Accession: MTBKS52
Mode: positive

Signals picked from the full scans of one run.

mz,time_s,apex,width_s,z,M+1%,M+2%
519.336,618,2.8e1,4,-,-,-
109.516,618,5.1e0,3,-,-,-
392.314,618,3.0e0,5,-,-,-
112.963,619,1.4e1,5,-,-,-
114.973,619,7.1e0,5,-,-,-
101.013,619,5.1e0,9,-,-,-
282.912,619,5.1e0,6,-,-,-
112.523,620,1.1e1,5,-,-,-
201.009,620,6.1e0,4,-,-,-
236.933,620,6.1e0,5,-,-,-
143.964,621,2.6e1,4,-,-,-
158.008,621,1.5e1,6,-,-,-
110.522,621,1.0e1,6,-,-,-
100.009,621,8.1e0,6,-,-,-
135.124,621,4.1e0,4,-,-,-
476.281,622,2.5e1,6,-,-,-
184.988,622,2.1e1,5,-,-,-
492.273,622,9.1e0,5,-,-,-
174.949,622,3.0e0,3,-,-,-
360.307,622,4.1e0,4,-,-,-
154.995,623,2.2e1,6,-,-,-
169.979,623,1.4e1,4,-,-,-
191.185,623,4.1e0,6,-,-,-
699.349,623,1.5e1,4,-,-,-
154.971,623,8.1e0,4,-,-,-
201.014,623,7.1e0,3,-,-,-
149.958,623,5.1e0,6,-,-,-
109.022,623,5.1e0,3,-,-,-
128.957,624,3.3e1,4,-,-,-
112.518,624,1.0e1,7,-,-,-
135.120,624,9.1e0,5,-,-,-
111.520,624,2.1e1,11,-,-,-
117.960,624,1.0e1,3,-,-,-
114.011,624,2.0e0,5,-,-,-
335.262,625,2.4e1,2,-,-,-
138.987,625,5.4e0,6,-,-,-
497.314,625,1.8e1,7,-,-,-
111.980,625,1.5e1,5,-,-,-
258.883,625,9.6e0,3,-,-,-
677.381,625,7.1e0,5,-,-,-
